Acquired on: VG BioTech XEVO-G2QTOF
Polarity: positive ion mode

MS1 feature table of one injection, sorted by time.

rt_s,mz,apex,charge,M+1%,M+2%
159,803.136,6.3e2,-,-,-
159,711.197,4.7e2,1,37,-
160,224.130,6.8e2,-,-,-
160,186.957,4.5e2,-,-,-
160,711.219,4.4e2,-,-,-
160,137.059,9.0e2,-,-,-
160,711.210,5.7e2,-,-,-
160,178.055,4.2e2,-,-,-
160,707.178,1.2e3,-,-,-
160,499.131,8.6e2,-,-,-
160,341.060,7.6e2,-,-,-
160,803.122,4.8e2,-,-,-
160,707.207,4.4e2,-,-,-
160,178.049,7.2e2,-,-,-
160,705.181,6.7e2,-,-,-
160,224.126,5.7e2,-,-,-
160,822.303,6.3e2,-,-,-
160,224.121,4.4e2,-,-,-
161,178.053,5.5e2,-,-,-
161,822.286,4.4e2,-,-,-
161,804.137,4.7e2,-,-,-
161,517.147,7.8e2,-,-,-
161,516.127,7.6e2,-,-,-
161,186.957,4.9e2,-,-,-
161,517.125,1.0e3,-,-,-
161,822.305,5.0e2,-,-,-
161,341.068,7.4e2,-,-,-
162,182.984,4.9e2,-,-,-
162,183.065,9.8e2,-,-,-
162,803.146,5.4e2,-,-,-
162,248.124,4.9e2,-,-,-
162,158.003,5.4e2,-,-,-
163,217.069,6.4e2,-,-,-
163,328.119,4.6e2,-,-,-
163,147.043,1.3e3,1,6,-
163,165.055,1.2e3,1,11,-
163,707.162,8.4e2,-,-,-
163,287.117,6.4e2,-,-,-
164,147.047,9.1e2,1,14,-
164,141.959,5.1e2,-,-,-
164,169.049,6.0e2,-,-,-
164,710.212,4.6e2,-,-,-
164,449.207,5.4e2,-,-,-
164,708.187,7.8e2,-,-,-
164,516.114,4.2e2,-,-,-
164,328.126,5.1e2,-,-,-
165,132.044,1.3e3,1,12,-
165,266.158,9.8e2,-,-,-
165,186.958,6.2e2,-,-,-
165,182.985,5.1e2,-,-,-
165,559.239,5.0e2,-,-,-
166,295.059,6.3e2,-,-,-
166,709.172,4.9e2,-,-,-
166,658.170,5.0e2,1,41,-
166,661.174,5.5e2,-,-,-
166,177.056,4.9e2,-,-,-
166,737.199,6.9e2,-,-,-
166,347.136,5.5e2,-,-,-
166,251.140,1.0e3,-,-,-
166,158.003,5.4e2,-,-,-
166,111.020,4.9e2,-,-,-
166,661.196,4.9e2,-,-,-
166,128.950,4.3e2,-,-,-
166,515.118,1.2e3,-,-,-
167,487.131,4.8e2,-,-,-
167,705.168,7.6e2,-,-,-
167,351.137,6.2e2,-,-,-
167,707.177,1.4e3,-,-,-
167,660.171,1.3e3,-,-,-
167,658.150,7.1e2,-,-,-
167,141.959,5.6e2,-,-,-
167,213.081,4.6e2,-,-,-
167,213.077,6.6e2,-,-,-
167,207.102,4.7e2,-,-,-
167,307.168,7.2e2,-,-,-
168,345.131,1.1e3,-,-,-
168,705.184,4.5e2,-,-,-
168,110.021,5.2e2,-,-,-
168,658.161,8.6e2,-,-,-
168,146.060,8.4e2,-,-,-
168,759.299,5.5e2,1,63,-
168,182.986,5.4e2,-,-,-
168,660.186,7.9e2,-,-,-
168,709.196,7.6e2,-,-,-
168,759.315,5.0e2,1,39,-
168,448.197,5.1e2,-,-,-
168,517.133,5.1e2,-,-,-
168,159.093,5.9e2,-,-,-
168,705.154,5.3e2,-,-,-
168,207.097,4.6e2,-,-,-
168,709.180,5.1e2,-,-,-
168,721.244,8.2e2,1,39,-
168,355.097,6.8e2,-,-,-
168,911.271,4.5e2,-,-,-
169,413.144,6.7e2,-,-,-
169,281.102,5.7e2,-,-,-
169,565.241,1.1e3,1,43,-
169,707.183,1.2e3,-,-,-
169,159.090,5.3e2,-,-,-
169,413.137,5.1e2,-,-,-
169,327.122,4.8e2,-,-,-
169,345.133,6.9e2,-,-,-
169,110.022,4.5e2,-,-,-
169,709.209,1.1e3,-,-,-
169,708.179,4.9e2,-,-,-
170,281.106,4.4e2,-,-,-
170,661.171,4.9e2,-,-,-
170,413.142,5.9e2,-,-,-
170,186.957,5.0e2,-,-,-
170,658.150,7.8e2,-,-,-
170,913.301,4.8e2,-,-,-
170,691.179,1.4e3,-,-,-
170,515.129,7.4e2,-,-,-
171,707.200,1.1e3,-,-,-
171,705.173,8.5e2,-,-,-
171,660.172,1.0e3,-,-,-
171,499.134,5.6e2,-,-,-
171,251.135,6.8e2,-,-,-
171,658.160,6.9e2,-,-,-
171,517.135,6.5e2,-,-,-
171,182.986,5.6e2,-,-,-
172,487.130,8.2e2,-,-,-
172,706.186,4.2e2,-,-,-
172,224.124,6.4e2,-,-,-
172,692.194,8.7e2,-,-,-
173,447.116,7.5e2,-,-,-
173,735.169,5.2e2,-,-,-
173,705.165,1.3e3,-,-,-
173,691.203,1.3e3,-,-,-
173,660.171,8.5e2,1,28,-
173,517.129,5.0e2,-,-,-
173,224.128,1.2e3,-,-,-
173,723.170,4.3e2,-,-,-
173,355.103,8.6e2,-,-,-
173,737.188,4.7e2,-,-,-
173,693.191,4.4e2,1,32,-
173,295.060,1.1e3,-,-,-
173,182.985,4.7e2,-,-,-
173,487.123,8.6e2,-,-,-
173,267.160,6.9e2,-,-,-
173,516.124,7.6e2,-,-,-
173,447.109,5.7e2,1,38,-
174,711.203,7.1e2,-,-,-
174,660.158,4.3e2,-,-,-
174,248.128,1.2e3,-,-,-
174,295.060,1.2e3,-,-,-
174,517.136,6.6e2,-,-,-
174,487.116,6.7e2,-,-,-
174,594.260,5.7e2,-,-,-
175,182.982,6.2e2,-,-,-
175,251.139,5.3e2,-,-,-
175,130.963,4.6e2,-,-,-
175,248.136,5.0e2,-,-,-
175,594.254,6.4e2,1,27,-
175,251.142,6.2e2,-,-,-
176,465.099,5.2e2,-,-,-
176,487.125,6.1e2,-,-,-
176,158.002,4.7e2,-,-,-
176,833.142,5.6e2,1,36,-
176,312.106,6.2e2,-,-,-
176,710.189,5.6e2,-,-,-
176,147.081,8.7e2,-,-,-
176,189.096,4.4e2,-,-,-
176,465.109,9.2e2,-,-,-
176,660.168,5.2e2,-,-,-
176,737.199,5.2e2,-,-,-
176,251.134,4.7e2,-,-,-
176,705.185,5.3e2,-,-,-
177,708.179,5.2e2,-,-,-
177,150.054,4.6e2,-,-,-
177,691.184,1.1e3,1,34,17
177,142.088,6.3e2,-,-,-
177,737.189,5.8e2,1,45,-
177,111.020,4.3e2,-,-,-
177,514.201,4.2e2,-,-,-
177,189.090,9.7e2,1,16,-
177,487.120,5.7e2,-,-,-
177,822.300,9.5e2,-,-,-
177,691.195,7.4e2,1,43,24
178,516.125,5.0e2,-,-,-
178,130.965,6.8e2,-,-,-
178,251.136,5.3e2,-,-,-
178,514.192,4.4e2,-,-,-
178,833.153,9.7e2,1,25,-
178,822.315,8.6e2,-,-,-
178,177.051,6.0e2,-,-,-
178,833.141,7.2e2,-,-,-
178,822.285,7.1e2,-,-,-
178,603.223,6.4e2,-,-,-
178,158.002,5.0e2,-,-,-
178,465.097,4.8e2,-,-,-
178,710.199,4.8e2,-,-,-
178,227.127,4.4e2,-,-,-
179,110.020,7.4e2,-,-,-
179,487.127,7.8e2,-,-,-
179,355.102,4.4e2,-,-,-
179,737.178,4.3e2,-,-,-
179,603.206,6.4e2,-,-,-
179,603.215,6.9e2,-,-,-
179,708.175,8.9e2,-,-,-
179,709.187,8.4e2,-,-,-
179,266.158,4.9e2,-,-,-
180,251.137,4.5e2,-,-,-
180,341.133,6.2e2,1,17,-
180,613.184,6.4e2,-,-,-
180,251.139,4.8e2,-,-,-
180,158.001,4.8e2,-,-,-
180,147.044,4.7e2,-,-,-
180,242.134,4.7e2,-,-,-
180,516.124,4.6e2,-,-,-
180,658.155,4.5e2,-,-,-
180,709.197,8.4e2,-,-,-
181,648.212,5.9e2,1,44,-
181,515.103,5.0e2,-,-,-
181,708.190,5.8e2,-,-,-
181,130.967,5.4e2,-,-,-
181,517.135,4.8e2,-,-,-
181,594.254,8.3e2,-,-,-
181,579.208,9.2e2,-,-,-
181,603.223,8.0e2,-,-,-
181,660.175,7.2e2,-,-,-
181,347.125,7.4e2,-,-,-
181,705.169,6.8e2,-,-,-
182,660.164,5.3e2,-,-,-
182,164.045,4.8e2,-,-,-
182,579.200,6.8e2,-,-,-
182,181.049,6.0e2,-,-,-
182,365.138,7.7e2,-,-,-
182,709.212,5.5e2,-,-,-
182,130.158,4.2e2,-,-,-
182,197.080,5.8e2,-,-,-
182,130.964,5.0e2,-,-,-
182,120.044,1.1e3,1,11,-
182,153.127,5.1e2,-,-,-
182,658.158,4.7e2,-,-,-
183,660.173,4.9e2,-,-,-
183,251.139,4.9e2,-,-,-
183,365.130,5.0e2,1,28,-
183,579.219,5.2e2,-,-,-
183,138.053,7.4e2,-,-,-
183,1116.187,7.3e2,-,-,-
183,144.081,4.9e2,-,-,-
183,728.179,4.5e2,-,-,-
183,654.206,6.0e2,-,-,-
183,300.108,5.5e2,-,-,-
183,145.065,4.9e2,-,-,-
184,190.052,1.2e3,-,-,-
184,190.049,1.3e3,-,-,-
184,354.091,8.6e2,-,-,-
184,709.184,4.6e2,-,-,-
184,913.720,4.2e2,-,-,-
184,707.170,1.3e3,-,-,-
184,707.204,6.4e2,-,-,-
184,558.617,7.8e2,-,-,-
184,735.655,4.3e2,-,-,-
184,499.123,9.2e2,-,-,-
184,516.124,6.7e2,1,32,-
184,601.085,6.1e2,-,-,-
184,708.184,7.7e2,-,-,-
184,762.105,5.0e2,-,-,-
185,913.211,8.6e2,2,96,-
185,735.639,4.2e2,-,-,-
185,709.199,8.0e2,-,-,-
185,914.186,4.3e2,-,-,-
185,323.053,7.1e2,-,-,-
185,735.152,7.9e2,-,-,-
185,135.044,6.6e2,-,-,-
185,561.115,8.9e2,-,-,-
185,498.204,7.9e2,-,-,-
185,1118.227,7.6e2,-,-,-
185,401.157,4.6e2,-,-,-
186,764.128,5.1e2,-,-,-
186,499.130,4.5e2,-,-,-
186,737.160,6.7e2,-,-,-
186,516.129,4.2e2,-,-,-
186,394.059,8.2e2,-,-,-
186,1118.202,5.4e2,1,45,-
186,1115.195,4.5e2,-,-,-
186,764.115,4.3e2,1,40,-
186,270.006,5.6e2,-,-,-
186,763.138,7.2e2,-,-,-
186,763.119,1.1e3,-,-,-
186,354.092,8.1e2,-,-,-
186,914.208,5.6e2,-,-,-
186,1116.235,5.5e2,-,-,-
186,401.163,5.4e2,-,-,-
186,1087.249,4.3e2,1,68,-
186,558.604,5.5e2,-,-,-
186,394.065,8.5e2,-,-,-
186,561.108,7.3e2,-,-,-
186,498.214,5.1e2,-,-,-
187,708.184,4.9e2,-,-,-
187,498.198,1.2e3,1,34,-
187,728.167,5.8e2,-,-,-
187,1117.190,1.1e3,-,-,-
187,578.254,7.1e2,-,-,-
187,558.100,6.0e2,-,-,-
187,705.168,4.7e2,-,-,-
187,1116.204,1.4e3,-,-,-
187,515.115,9.6e2,-,-,-
187,913.202,7.4e2,1,46,13
187,371.105,4.4e2,-,-,-
187,153.090,7.5e2,-,-,-
187,578.266,6.9e2,-,-,-
187,378.213,7.5e2,-,-,-
187,371.111,7.7e2,-,-,-
187,763.106,7.4e2,-,-,-
187,762.122,5.7e2,-,-,-
187,543.124,4.5e2,-,-,-
188,179.033,6.4e2,-,-,-
188,515.121,4.6e2,-,-,-
189,595.202,7.1e2,1,36,-
189,707.165,5.1e2,-,-,-
189,357.101,5.0e2,-,-,-
189,433.143,5.0e2,-,-,-
189,110.019,4.9e2,-,-,-
190,200.128,6.6e2,-,-,-
190,664.205,5.8e2,-,-,-
190,454.021,5.1e2,-,-,-
190,344.135,7.0e2,-,-,-
190,595.196,6.2e2,-,-,-
190,218.157,5.4e2,-,-,-
190,709.205,6.8e2,-,-,-
190,559.124,6.4e2,-,-,-
190,433.150,6.3e2,-,-,-
190,488.118,5.0e2,-,-,-
190,181.050,8.7e2,-,-,-
190,393.150,5.8e2,-,-,-
191,559.103,6.4e2,-,-,-
191,182.983,5.0e2,-,-,-
191,251.135,4.2e2,-,-,-
191,141.958,4.6e2,-,-,-
191,393.067,7.2e2,-,-,-
191,357.106,5.9e2,-,-,-
191,533.148,5.1e2,-,-,-
191,705.161,5.3e2,-,-,-
191,631.180,4.7e2,-,-,-
191,578.273,5.5e2,-,-,-
191,393.150,4.9e2,1,28,-
192,393.061,1.0e3,-,-,-
192,663.231,6.9e2,1,39,-
192,177.050,5.5e2,-,-,-
192,131.084,4.1e2,-,-,-
193,191.107,6.3e2,-,-,-
193,354.092,4.4e2,-,-,-
193,705.160,4.4e2,-,-,-
193,664.215,4.2e2,-,-,-
193,131.087,4.4e2,-,-,-
193,440.142,6.0e2,-,-,-
194,705.169,6.2e2,-,-,-
194,594.254,7.2e2,-,-,-
194,707.191,5.3e2,-,-,-
194,422.140,4.5e2,-,-,-
194,217.155,6.5e2,-,-,-
194,443.220,6.0e2,-,-,-
194,440.153,5.6e2,-,-,-
194,191.105,5.4e2,-,-,-
194,177.054,1.3e3,1,14,-
194,207.140,4.9e2,-,-,-
194,339.107,4.5e2,-,-,-
195,353.092,4.7e2,-,-,-
195,705.178,4.5e2,1,63,-
195,209.112,7.0e2,-,-,-
195,207.070,4.7e2,-,-,-
195,449.222,4.3e2,-,-,-
195,456.071,1.0e3,-,-,-
195,705.167,6.3e2,-,-,-
196,97.028,5.8e2,-,-,-
196,631.204,4.4e2,-,-,-
196,443.115,5.7e2,-,-,-
196,442.120,8.5e2,-,-,-
196,307.017,4.2e2,-,-,-
196,259.080,8.5e2,-,-,-
196,205.087,5.1e2,-,-,-
196,219.101,7.4e2,-,-,-
196,145.051,6.0e2,-,-,-
196,307.010,5.3e2,-,-,-
196,694.270,5.1e2,-,-,-
196,241.071,4.3e2,-,-,-
197,425.140,5.2e2,-,-,-
197,265.095,4.8e2,-,-,-
197,457.083,7.8e2,-,-,-
197,127.038,5.3e2,-,-,-
197,356.103,4.7e2,-,-,-
197,163.059,4.2e2,-,-,-
197,215.139,6.0e2,-,-,-
197,325.141,1.2e3,-,-,-
197,133.051,8.6e2,-,-,-
198,209.116,5.2e2,-,-,-
198,457.070,4.8e2,-,-,-
198,356.113,4.5e2,-,-,-
198,217.162,4.4e2,-,-,-
198,448.214,1.1e3,-,-,-
198,215.142,6.3e2,-,-,-
198,147.045,5.7e2,-,-,-
198,293.117,1.3e3,-,-,-
198,134.060,1.1e3,-,-,-
198,164.045,6.1e2,-,-,-
198,147.041,4.6e2,-,-,-
198,423.180,5.8e2,-,-,-
